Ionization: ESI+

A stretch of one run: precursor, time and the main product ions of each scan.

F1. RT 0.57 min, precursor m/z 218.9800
116.9880|1
134.9986|3
153.0093|1
162.9935|3
172.9777|3
182.9613|1
190.9883|18
200.9725|16
218.9833|100

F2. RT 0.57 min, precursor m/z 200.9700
82.0138|4
86.9926|5
100.0242|12
102.0218|5
105.0032|8
110.0085|13
112.0058|5
116.9881|5
128.0190|63
129.0201|16
130.0165|32
134.9987|24
146.0295|10
148.0271|4
153.0092|9
162.9937|24
172.9772|10
174.9755|6
177.9791|9
186.9840|37
188.9860|5
190.9883|100
197.9915|12
200.9726|22

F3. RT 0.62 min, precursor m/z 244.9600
80.9479|100
82.9449|51
97.0106|8
123.0916|18
128.0190|26
137.0706|4
156.0714|7
167.0888|13
185.0746|21
185.0992|36
186.0997|55
197.0917|4
198.9257|43
199.1081|5
200.1429|5
209.0915|10
216.9365|28
221.9417|33
227.0826|9
227.1164|5
228.1377|8
230.0895|36
239.9525|8

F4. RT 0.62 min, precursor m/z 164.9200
82.0136|2
83.0144|5
100.0242|12
101.0250|27
118.0346|4
119.0185|2
119.0357|9
124.0414|2
142.0349|4
147.0913|7
164.9202|100

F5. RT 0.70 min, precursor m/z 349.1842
80.9478|100
164.9202|42
222.8788|15
232.8290|4
290.7871|5
349.1823|72

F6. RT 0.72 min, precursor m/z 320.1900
80.9479|100
82.9449|52
96.9217|5
164.1434|5
164.9201|59
174.8701|5
176.1430|9
192.8805|5
230.1534|9
258.1494|5
262.1424|4
302.1388|14
302.1748|18
302.2087|6

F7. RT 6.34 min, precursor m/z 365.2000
93.0697|20
95.0490|20
95.0855|17
107.0855|30
109.0642|17
109.1010|18
119.0854|23
123.0805|24
135.0800|27
145.1008|24
151.0755|17
157.1010|19
163.0751|18
187.1115|19
189.1266|18
213.1263|18
231.1386|17
283.1328|19
283.1694|27
301.1436|22
301.1797|34
319.1541|25
319.1905|19
329.1378|26
329.1750|45
347.1482|35
347.1866|52
365.1954|100

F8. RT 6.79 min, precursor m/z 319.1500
81.0699|12
93.0698|12
95.0490|12
95.0854|13
105.0698|12
107.0854|14
119.0852|16
123.0800|13
133.1007|13
135.0800|12
143.0850|12
145.1011|17
149.0959|12
157.1010|15
159.1167|13
171.1166|14
175.1114|13
185.1321|12
213.1267|16
255.1371|22
255.1736|12
259.1315|13
273.1482|24
273.1846|15
283.1687|16
301.1430|29
301.1791|30
319.1523|100

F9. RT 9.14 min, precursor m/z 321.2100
81.0699|71
85.0648|42
93.0697|53
95.0854|81
97.0647|43
105.0697|48
107.0852|69
109.0645|52
109.1010|58
119.0853|69
121.1010|50
133.1007|71
145.1010|54
147.1164|57
149.0959|47
159.1167|54
163.1118|48
173.1321|53
175.1115|46
189.1269|47
201.1275|49
257.1891|97
259.2050|55
275.1997|100
285.1112|88
285.1835|62
303.1576|50
303.1941|82

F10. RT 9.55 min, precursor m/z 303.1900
81.0700|23
93.0697|17
95.0489|15
95.0854|26
105.0696|22
107.0853|20
109.0647|14
109.1010|14
111.0801|12
119.0852|24
121.1011|15
123.0803|25
131.0853|15
133.1010|21
135.0802|14
145.1009|19
147.1168|19
151.0752|18
153.0909|18
154.0942|13
157.1009|15
159.1165|20
161.0958|13
169.1018|12
171.1165|15
173.1322|14
285.1840|33
303.1940|100
